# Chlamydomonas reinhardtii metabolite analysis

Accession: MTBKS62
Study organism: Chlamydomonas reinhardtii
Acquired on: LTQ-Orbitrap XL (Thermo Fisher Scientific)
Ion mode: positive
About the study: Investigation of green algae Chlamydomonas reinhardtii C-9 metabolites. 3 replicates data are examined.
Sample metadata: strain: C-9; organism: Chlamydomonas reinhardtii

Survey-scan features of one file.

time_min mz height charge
34.71 215.6478 7.6e4 -
34.71 176.0134 7.2e4 -
34.71 195.9934 7.0e4 -
34.71 1721.6867 6.9e4 -
34.71 367.9243 5.1e4 -
34.71 209.6240 4.2e4 -
34.71 710.3370 3.6e4 -
34.71 1347.8273 3.2e4 -
34.76 1568.1311 9.3e4 -
34.76 490.2302 5.8e4 3
34.76 1045.8680 5.5e4 -
34.76 606.9200 3.7e4 -
34.76 1481.4397 2.9e4 -
34.81 1568.2979 1.2e5 -
34.81 428.2089 8.0e4 -
34.81 1150.4570 6.9e4 -
34.81 1722.0216 5.5e4 -
34.81 580.8009 4.0e4 -
34.81 178.0090 3.8e4 -
34.87 1045.6448 1.7e5 -
34.87 1176.4754 1.6e5 -
34.87 1476.1618 1.4e5 -
34.87 941.0811 1.2e5 -
34.87 1567.4634 1.1e5 3
34.87 941.2819 1.0e5 -
34.87 1721.5188 7.6e4 -
34.87 1045.1991 7.5e4 -
34.87 558.2488 7.1e4 -
34.87 1346.9657 6.6e4 -
34.87 1178.8484 5.6e4 -
34.87 1295.8860 5.5e4 -
34.87 940.8789 5.3e4 2
34.87 1178.7196 5.1e4 2
34.87 710.0861 4.9e4 -
34.87 1349.3911 4.5e4 -
34.87 1347.5394 4.5e4 -
34.87 154.9902 4.0e4 -
34.87 1175.5979 3.9e4 -
34.87 1483.0019 3.8e4 -
34.87 413.2660 3.8e4 -
34.92 1476.0181 1.9e5 -
34.92 1175.8491 1.8e5 -
34.92 1291.8923 1.6e5 -
34.92 1147.7927 1.6e5 -
34.92 1344.5429 1.4e5 -
34.92 1147.9043 1.3e5 -
34.92 1175.7234 1.3e5 2
34.92 1176.6006 1.1e5 -
34.92 1033.3148 8.1e4 -
34.92 1148.3497 8.1e4 -
34.92 201.0082 8.0e4 -
34.92 1475.1595 7.9e4 -
34.92 1567.2965 7.7e4 2
34.92 941.1817 7.4e4 -
34.92 940.9808 7.4e4 -
34.92 688.0773 6.9e4 -
34.92 939.4684 6.7e4 -
34.92 1721.8534 6.6e4 -
34.92 1178.9721 6.3e4 -
34.92 1033.1145 5.6e4 -
34.92 1179.0969 5.4e4 -
34.92 303.4670 5.2e4 -
34.92 555.2665 5.1e4 -
34.92 1483.1491 4.9e4 -
34.92 184.9609 4.3e4 -
34.92 1296.2596 4.3e4 -
35.05 415.9499 1.6e5 -
35.05 151.0352 1.6e5 -
35.05 587.3035 1.6e5 -
35.05 1447.4485 1.3e5 -
35.05 810.8859 1.2e5 1
35.05 819.9016 1.2e5 -
35.05 411.9537 1.2e5 -
35.05 541.9485 9.9e4 -
35.05 1113.2085 6.6e4 -
35.05 236.1777 6.4e4 -
35.05 1185.6489 6.1e4 -
35.05 816.9082 6.1e4 -
35.05 1284.3117 5.1e4 -
35.05 915.1658 4.7e4 -
35.05 852.3906 4.5e4 -
35.05 1164.0398 4.3e4 -
35.05 1133.5408 3.9e4 -
35.05 878.9426 3.8e4 -
35.05 810.3166 3.6e4 2
35.05 1095.5751 3.4e4 2
35.05 1105.8600 3.1e4 -
35.09 352.1126 1.7e5 1
35.09 845.9332 1.3e5 2
35.09 1215.6199 1.2e5 1
35.09 985.9723 1.2e5 1
35.09 844.4574 1.1e5 1
35.09 1088.5462 1.1e5 -
35.09 150.0760 1.0e5 -
35.09 1196.9219 9.9e4 1
35.09 563.3400 8.9e4 -
35.09 844.9037 8.8e4 -
35.09 1197.2556 8.7e4 -
35.09 816.6586 8.2e4 -
35.09 471.1906 7.4e4 -
35.09 1620.1570 6.7e4 -
35.09 839.3884 6.7e4 -
35.09 1113.8774 6.4e4 -
35.09 815.9066 6.3e4 -
35.09 810.3635 6.2e4 2
35.09 610.2116 5.9e4 -
35.09 1222.7705 5.6e4 -
35.09 1621.4927 5.4e4 -
35.09 1197.5895 5.4e4 -
35.09 411.9960 5.4e4 -
35.09 612.2086 5.0e4 -
35.09 542.2841 4.7e4 -
35.09 469.3536 4.1e4 -
35.09 571.8297 3.6e4 -
35.09 1419.1914 3.5e4 -
35.09 1665.8988 3.5e4 -
35.09 1093.2126 3.4e4 -
35.09 351.1135 3.1e4 -
35.09 378.0174 3.0e4 -
35.09 667.2394 2.9e4 -
35.12 609.2978 8.4e4 -
35.12 1215.3702 7.5e4 -
35.12 1225.5793 4.7e4 -
35.12 826.4097 4.7e4 -
35.12 1215.1198 3.0e4 -
35.16 984.9698 1.8e5 2
35.16 810.4405 1.6e5 -
35.16 534.9363 1.4e5 1
35.16 378.0443 1.2e5 -
35.16 810.8773 1.1e5 -
35.16 1087.5440 6.8e4 3
35.16 1283.3104 6.2e4 -
35.16 1116.5570 5.9e4 -
35.16 940.3729 5.7e4 -
35.16 875.4479 5.6e4 -
35.16 587.6373 5.4e4 -
35.16 554.5988 4.8e4 -
35.16 1105.5266 4.5e4 -
35.16 669.6312 4.3e4 -
35.16 1099.8691 4.0e4 -
35.16 931.8860 3.3e4 2
35.16 1121.5344 2.9e4 -
35.20 820.6531 1.2e5 -
35.20 959.3938 7.8e4 -
35.20 1117.6133 7.6e4 -
35.20 848.3767 7.3e4 -
35.20 1283.9783 7.2e4 -
35.20 1127.0468 6.2e4 -
35.20 891.9412 4.5e4 -
35.20 1119.1168 4.0e4 -
35.20 492.3388 3.9e4 -
35.20 845.4044 3.9e4 -
35.20 609.3314 3.5e4 -
35.20 309.9857 3.3e4 -
35.20 554.9260 3.1e4 -
35.24 810.3888 1.3e5 1
35.24 376.0458 9.7e4 -
35.24 235.1850 9.6e4 -
35.24 610.3029 4.2e4 -
35.24 1123.6329 3.8e4 -
35.24 272.1912 3.3e4 -
35.24 1290.6373 3.3e4 -
35.27 664.6395 3.7e4 3
35.34 1163.5361 3.6e4 -
35.38 1100.2030 5.2e4 -
35.38 546.2781 4.0e4 -
35.38 1120.5341 3.8e4 -
35.38 353.1159 2.9e4 -
35.42 1082.5554 3.7e4 -
35.42 986.3080 3.5e4 1
35.49 847.3765 1.6e5 -
35.49 552.3547 1.5e5 -
35.49 491.3355 1.4e5 -
35.49 411.9538 1.4e5 -
35.49 870.3895 1.2e5 2
35.49 615.4036 1.2e5 -
35.49 810.4607 1.1e5 1
35.49 1283.6443 1.0e5 -
35.49 810.3648 9.7e4 -
35.49 743.0324 9.3e4 -
35.49 545.9441 8.4e4 -
35.49 839.8895 7.8e4 -
35.49 669.9654 6.9e4 -
35.49 810.9868 6.9e4 -
35.49 886.8865 6.7e4 -
35.49 608.2735 6.3e4 -
35.49 609.2322 5.5e4 -
35.49 1282.9752 5.5e4 -
35.49 1112.8745 5.1e4 -
35.49 563.8384 4.9e4 -
35.49 996.4580 4.8e4 -
35.49 810.8059 4.7e4 -
35.49 1622.3276 4.7e4 -
35.49 679.8196 4.5e4 -
35.49 609.3230 4.5e4 -
35.49 810.9969 4.4e4 -
35.49 1100.5344 4.4e4 3
35.49 435.1445 4.2e4 -
35.49 758.3942 4.2e4 -
35.49 585.9187 4.2e4 -
35.49 1093.5410 4.1e4 -
35.49 1133.0423 4.0e4 -
35.49 753.0666 3.9e4 -
35.49 670.2994 3.9e4 -
35.49 867.9386 3.8e4 -
35.49 984.3119 3.7e4 -
35.49 889.8655 3.6e4 -
35.49 1216.3716 3.5e4 -
35.49 683.6247 3.5e4 -
35.49 1106.1933 3.1e4 -
35.49 555.2657 3.1e4 -
35.49 1174.5248 2.9e4 -
35.57 235.1859 6.3e4 -
35.57 810.3479 4.9e4 -
35.57 610.3056 3.5e4 -
35.57 881.8836 3.2e4 -
35.68 1124.6287 3.5e4 -
35.72 309.9876 3.3e4 -
35.77 307.9909 4.8e4 -
35.81 541.9488 1.3e5 -
35.81 564.6255 3.8e4 -
35.81 810.5338 3.4e4 2
35.81 312.0021 3.3e4 -
35.81 605.3185 3.2e4 -
35.84 235.1851 5.3e4 -
35.84 610.3014 3.0e4 -
35.92 889.3639 3.1e4 -
35.96 1088.8809 3.3e4 -
35.96 840.3892 3.2e4 -
36.00 572.5785 6.6e4 -
36.00 594.2945 6.5e4 -
36.00 1225.5813 6.2e4 -
36.00 881.3810 5.4e4 -
36.00 781.9046 5.2e4 -
36.00 198.7648 4.4e4 -
36.00 1123.6198 4.4e4 -
36.00 635.2956 4.0e4 -
36.00 860.8866 3.8e4 -
36.00 307.9865 3.5e4 -
36.00 241.9714 3.2e4 -
36.00 560.5834 3.1e4 -
36.00 1137.6941 3.0e4 -
36.00 308.0168 2.9e4 -
36.00 1665.3986 2.9e4 -
36.04 810.9431 1.5e5 -
36.04 1911.6050 1.4e5 -
36.04 1087.6806 1.3e5 1
36.04 609.2985 1.0e5 -
36.04 1113.5432 9.7e4 -
36.04 1448.4510 9.0e4 -
36.04 809.9109 8.4e4 -
36.04 608.2733 8.0e4 -
36.04 813.4199 7.1e4 -
36.04 811.4576 7.1e4 -
36.04 309.9886 7.1e4 -
36.04 878.8744 6.9e4 -
36.04 583.2987 6.8e4 -
36.04 1224.6812 6.7e4 -
36.04 307.9921 6.4e4 -
36.04 1123.7203 6.1e4 -
36.04 1123.6193 6.0e4 -
36.04 1120.8676 6.0e4 -
36.04 1447.1141 5.9e4 -
36.04 742.6981 5.9e4 1
36.04 758.3944 5.6e4 -
36.04 235.1747 5.6e4 -
36.04 810.3405 5.4e4 2
36.04 235.1867 5.3e4 -
36.04 554.9257 5.0e4 -
36.04 564.2913 5.0e4 -
36.04 535.9380 4.6e4 -
36.04 871.3915 4.6e4 2
36.04 616.4072 4.2e4 -
36.04 552.8562 4.1e4 -
36.04 1105.1940 4.1e4 -
36.04 811.4780 4.0e4 -
36.04 821.1533 3.7e4 -
36.04 642.2738 3.7e4 -
36.04 810.3001 3.3e4 -
36.04 1653.8120 3.2e4 -
36.04 1335.8701 3.2e4 -
36.04 239.9743 3.1e4 -
36.04 324.2280 3.1e4 -
36.04 1669.3119 3.1e4 -
36.04 350.1272 3.0e4 -
36.04 1144.0310 2.9e4 -
36.07 847.8780 9.4e4 1
36.07 1121.2014 4.2e4 -
36.11 1123.7365 4.6e4 1
36.15 878.3735 9.1e4 -
36.15 811.9564 3.1e4 -
36.18 583.6330 3.2e4 -
36.26 810.8800 1.1e5 1
36.26 1226.5824 5.5e4 -
36.26 699.2268 4.6e4 -
36.26 1186.6523 3.9e4 -
36.26 554.5908 3.5e4 -
36.34 410.9409 3.9e4 -
36.34 817.1592 3.2e4 -
36.34 609.2477 3.0e4 -
36.45 307.9924 6.7e4 -
36.49 823.4100 7.7e4 -
36.49 1127.5474 3.3e4 -
36.49 743.7003 3.0e4 -
36.49 813.4255 2.9e4 -
36.52 310.0070 5.5e4 -
36.61 591.3064 3.1e4 3
36.68 497.7461 1.7e5 -
36.68 1620.1562 8.4e4 1
36.68 411.9537 8.4e4 -
36.68 609.2583 7.7e4 -
36.68 1088.5463 7.1e4 -
36.68 312.0037 6.8e4 -
36.68 920.8261 6.3e4 -
36.68 881.8837 4.9e4 -
36.68 810.9742 4.7e4 -
36.68 996.9567 4.1e4 -
36.68 810.5107 3.9e4 3
36.68 567.2529 3.8e4 -
36.68 235.1760 3.7e4 -
36.68 921.1602 3.7e4 -
36.68 529.2609 3.0e4 -
36.80 1291.3050 4.0e4 -
36.80 810.3534 3.8e4 -
36.80 609.3247 3.4e4 -
36.84 1621.3263 1.8e5 -
36.84 820.6530 1.2e5 -
36.84 310.0055 8.3e4 -
36.84 498.2480 8.3e4 -
36.84 1003.9432 7.5e4 2
36.84 1283.6444 7.4e4 -
36.84 308.0065 7.3e4 -
36.84 412.2049 6.1e4 -
36.84 1197.2562 5.6e4 -
36.84 535.9393 5.4e4 -
36.84 582.7991 5.2e4 -
36.84 605.8208 3.4e4 -
36.84 1911.6053 3.2e4 -
36.84 610.2659 3.1e4 -
36.84 308.0179 3.1e4 -
36.84 378.0447 3.0e4 -
36.84 811.4873 3.0e4 -
36.84 309.9835 3.0e4 -
36.84 1120.2001 2.9e4 -
36.84 1419.1916 2.9e4 -
36.87 1620.4902 1.1e5 -
36.87 308.0092 7.3e4 -
36.87 831.4034 6.0e4 -
36.87 546.2780 5.9e4 -
36.87 1123.7371 4.7e4 -
36.87 960.3984 3.4e4 -
36.87 811.9477 3.3e4 -
36.87 1196.5875 3.1e4 -
36.87 1100.5352 3.1e4 -
36.95 809.4092 8.0e4 -
36.95 554.5914 6.2e4 3
36.95 810.4665 6.1e4 2
36.95 743.0323 5.2e4 -
36.95 608.2733 4.4e4 -
36.95 406.7151 4.3e4 -
36.95 851.8854 3.7e4 -
36.95 737.3839 3.7e4 -
36.95 939.8749 3.5e4 -
36.95 609.2305 3.5e4 -
36.95 308.9977 3.0e4 -
36.95 380.0416 3.0e4 -
36.95 680.3172 2.9e4 -
36.98 420.6898 3.8e4 -
36.98 310.9948 3.0e4 -
37.02 609.3135 3.8e4 -
37.05 555.6008 3.5e4 -
37.13 307.9923 8.0e4 -
37.20 1124.7429 3.0e4 -
37.28 548.9447 3.0e4 -
37.32 456.2386 4.5e4 -
37.32 1197.5897 3.5e4 -
37.32 802.4020 3.0e4 -
37.36 555.2645 3.3e4 -
37.39 1641.8045 3.7e4 -
37.47 736.3811 1.3e5 -
37.47 310.0054 8.0e4 -
37.47 309.9889 7.2e4 1
37.47 235.1749 4.6e4 -
37.47 811.8839 3.5e4 -
37.47 555.2662 3.5e4 -
37.47 1257.5334 3.3e4 -
37.47 610.3040 3.0e4 -
37.51 415.9496 7.6e4 -
37.59 404.7064 1.1e5 -
37.59 1123.6094 3.8e4 1
37.66 810.3859 1.2e5 -
37.66 609.2617 7.2e4 -
37.66 309.9910 5.4e4 -
37.66 1124.6317 3.4e4 -
37.70 810.4849 4.2e4 -
37.70 307.9853 3.4e4 -
37.70 811.3605 3.2e4 -
37.70 1449.1192 3.0e4 -
37.74 308.0094 6.2e4 -
37.77 608.2734 4.9e4 -
